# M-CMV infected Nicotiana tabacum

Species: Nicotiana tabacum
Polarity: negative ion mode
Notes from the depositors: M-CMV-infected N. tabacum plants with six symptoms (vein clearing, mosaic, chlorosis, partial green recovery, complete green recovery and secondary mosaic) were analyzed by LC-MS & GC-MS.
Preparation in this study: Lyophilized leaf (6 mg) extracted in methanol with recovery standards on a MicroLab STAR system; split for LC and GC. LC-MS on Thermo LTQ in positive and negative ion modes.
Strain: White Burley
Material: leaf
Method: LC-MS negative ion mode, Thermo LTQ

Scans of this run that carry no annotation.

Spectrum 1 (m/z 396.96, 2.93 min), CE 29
strong (>30%): 197.93
weak (<5%): 181.10

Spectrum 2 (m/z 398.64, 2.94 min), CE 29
strong (>30%): 197.93 198.81

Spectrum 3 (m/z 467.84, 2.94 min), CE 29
strong (>30%): 198.02
medium (5-30%): 181.06

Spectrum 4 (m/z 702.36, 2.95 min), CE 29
strong (>30%): 519.22 626.30 670.22 684.30
medium (5-30%): 487.34 520.34 608.37 627.40 640.34 658.32 671.35 685.25
weak (<5%): 488.41 517.28 582.32 583.37 609.42 641.37 652.29 653.42 659.30

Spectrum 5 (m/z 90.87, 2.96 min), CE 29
strong (>30%): 90.79
weak (<5%): 70.99 71.91

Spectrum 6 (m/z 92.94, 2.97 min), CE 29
strong (>30%): 92.80
weak (<5%): 71.90

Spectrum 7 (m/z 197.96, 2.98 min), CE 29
strong (>30%): 180.82
medium (5-30%): 181.86
weak (<5%): 71.76 154.05 197.97

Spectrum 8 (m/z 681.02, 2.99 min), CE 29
strong (>30%): 519.03
medium (5-30%): 357.20

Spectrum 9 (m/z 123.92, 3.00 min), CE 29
strong (>30%): 61.68 79.50 123.78
medium (5-30%): 59.82 91.78 103.71 104.83
weak (<5%): 60.67 80.11 90.71 92.83 105.94

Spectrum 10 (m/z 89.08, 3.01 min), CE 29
strong (>30%): 88.78
medium (5-30%): 87.81

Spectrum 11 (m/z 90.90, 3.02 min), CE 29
strong (>30%): 90.75
weak (<5%): 58.89 74.92

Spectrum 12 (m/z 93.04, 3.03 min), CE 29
strong (>30%): 92.81
weak (<5%): 61.96 75.03

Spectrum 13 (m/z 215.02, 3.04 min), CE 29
strong (>30%): 197.09
medium (5-30%): 198.05
weak (<5%): 127.73 171.05

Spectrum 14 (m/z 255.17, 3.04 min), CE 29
strong (>30%): 239.96 255.10
medium (5-30%): 167.93 212.06 240.94
weak (<5%): 210.15 210.92 213.16 234.45 237.15 238.16

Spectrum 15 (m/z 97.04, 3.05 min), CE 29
strong (>30%): 96.67
weak (<5%): 52.71

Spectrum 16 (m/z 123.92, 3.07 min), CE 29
strong (>30%): 61.68 79.81 123.93
medium (5-30%): 79.10 92.87 103.82 104.84
weak (<5%): 59.64 90.75 91.86 95.02 96.30 101.57 105.79

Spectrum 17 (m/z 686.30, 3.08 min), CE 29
strong (>30%): 654.27
medium (5-30%): 610.37 655.33
weak (<5%): 609.18 611.39

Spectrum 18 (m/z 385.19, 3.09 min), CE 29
strong (>30%): 152.94 161.02 205.17 222.98
weak (<5%): 112.88 124.84 137.95 143.04 150.83 158.92 178.89 265.14 300.18

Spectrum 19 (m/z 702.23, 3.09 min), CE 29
strong (>30%): 626.30 670.25 684.30
medium (5-30%): 487.30 519.19 627.34 671.23
weak (<5%): 314.20 488.35 517.30 520.32 582.29 608.36 640.31 641.28 652.31 658.26 685.31

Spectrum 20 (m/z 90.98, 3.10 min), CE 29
strong (>30%): 90.73
weak (<5%): 62.89 72.09 78.87

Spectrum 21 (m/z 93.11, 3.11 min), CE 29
strong (>30%): 92.72
weak (<5%): 59.89 61.93 72.93 73.93

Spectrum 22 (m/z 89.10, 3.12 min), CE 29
strong (>30%): 88.72
medium (5-30%): 87.76

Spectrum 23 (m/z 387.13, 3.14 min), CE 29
strong (>30%): 161.01 178.99 207.13 225.00
medium (5-30%): 142.87 158.98
weak (<5%): 112.85 118.84 122.97 124.83 130.91 148.96 163.15 180.03 189.08 328.83 369.10

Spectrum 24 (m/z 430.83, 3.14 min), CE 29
strong (>30%): 386.58 387.19
medium (5-30%): 159.01 223.34 243.98 316.36 343.40 373.09 385.30 388.33 389.52 405.03 412.09 412.81 415.05
weak (<5%): 148.78 203.83 215.12 225.27 255.17 257.87 269.20 277.97 313.70 315.27 369.39 417.04 423.10

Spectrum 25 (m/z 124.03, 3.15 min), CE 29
strong (>30%): 61.70 79.62 123.84
medium (5-30%): 91.84 103.85 104.81
weak (<5%): 59.82 60.70 90.71 92.80 96.91 103.18 105.87

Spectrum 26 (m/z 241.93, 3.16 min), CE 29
strong (>30%): 224.91
weak (<5%): 225.91

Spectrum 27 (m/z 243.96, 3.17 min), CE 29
strong (>30%): 226.84
medium (5-30%): 226.15 227.93

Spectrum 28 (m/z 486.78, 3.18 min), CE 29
strong (>30%): 241.87 243.86
medium (5-30%): 242.88
weak (<5%): 224.99 226.79

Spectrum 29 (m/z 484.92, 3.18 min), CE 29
strong (>30%): 241.91
weak (<5%): 224.94

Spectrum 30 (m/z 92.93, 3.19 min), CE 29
strong (>30%): 92.70
weak (<5%): 73.10 91.06

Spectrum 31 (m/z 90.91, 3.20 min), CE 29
strong (>30%): 90.81
medium (5-30%): 89.96

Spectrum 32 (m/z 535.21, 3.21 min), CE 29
strong (>30%): 503.14
medium (5-30%): 504.16 517.21
weak (<5%): 373.21 435.33 518.11

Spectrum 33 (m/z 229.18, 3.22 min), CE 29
strong (>30%): 129.95 185.02
medium (5-30%): 115.77 186.09
weak (<5%): 114.82 130.91 170.85 182.94 210.57 211.32

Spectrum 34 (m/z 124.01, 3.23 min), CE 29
strong (>30%): 61.67 79.71 123.85
medium (5-30%): 60.78 78.77 90.65 91.72 92.81 103.93 104.92
weak (<5%): 59.77 85.95 95.79 97.00 102.67 105.96 107.74

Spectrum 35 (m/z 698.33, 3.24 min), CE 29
strong (>30%): 666.31 667.29

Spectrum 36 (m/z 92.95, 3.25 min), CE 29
strong (>30%): 92.77
weak (<5%): 74.96

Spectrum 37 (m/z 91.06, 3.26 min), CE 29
strong (>30%): 90.75
weak (<5%): 71.96

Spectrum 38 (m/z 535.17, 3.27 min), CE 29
strong (>30%): 373.11 503.13
medium (5-30%): 504.27 517.24
weak (<5%): 435.19

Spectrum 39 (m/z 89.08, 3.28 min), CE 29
strong (>30%): 88.81
medium (5-30%): 87.92

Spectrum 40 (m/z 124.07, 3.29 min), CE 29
strong (>30%): 61.78 79.68 123.95
medium (5-30%): 59.67 91.90 103.67 104.83 105.89
weak (<5%): 60.74 76.77 90.65 92.76 94.89 96.79 120.92

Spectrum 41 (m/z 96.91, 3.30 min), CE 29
strong (>30%): 96.76
weak (<5%): 52.72 68.99

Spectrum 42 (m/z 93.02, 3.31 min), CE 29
strong (>30%): 92.77
weak (<5%): 71.92

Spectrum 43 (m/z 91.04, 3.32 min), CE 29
strong (>30%): 90.68
weak (<5%): 58.98 72.01 72.90

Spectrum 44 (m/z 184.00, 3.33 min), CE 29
strong (>30%): 88.37 89.02 138.97 139.83 145.98 154.99 165.10 166.06
medium (5-30%): 68.90 89.82 90.70 92.01 92.84 110.92 114.92 116.13 119.91 121.02 121.95 132.80 140.87 145.05 146.97 152.92 153.80 155.80 164.34 170.75

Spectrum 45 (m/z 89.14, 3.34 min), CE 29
strong (>30%): 88.76
weak (<5%): 60.90 74.97

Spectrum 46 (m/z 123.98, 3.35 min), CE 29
strong (>30%): 61.74 79.73 123.82
medium (5-30%): 59.85 79.12 103.90 104.85
weak (<5%): 60.76 90.88 91.93 92.90 96.91 105.96 107.93

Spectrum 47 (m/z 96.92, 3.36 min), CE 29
strong (>30%): 96.74
weak (<5%): 52.71

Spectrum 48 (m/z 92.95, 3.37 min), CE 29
strong (>30%): 92.81
weak (<5%): 60.99 73.93 89.91

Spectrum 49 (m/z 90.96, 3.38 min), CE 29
strong (>30%): 90.76
weak (<5%): 88.87

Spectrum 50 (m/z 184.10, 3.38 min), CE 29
strong (>30%): 88.80 120.95 138.96 139.93 141.01 155.06 164.94 165.93
medium (5-30%): 68.82 90.57 91.73 92.82 110.86 115.02 119.85 122.82 123.89 131.91 133.78 145.84 146.89 152.85 154.11 156.00 163.85 167.06 170.88 184.16

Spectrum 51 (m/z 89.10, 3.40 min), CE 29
strong (>30%): 88.83
weak (<5%): 74.89
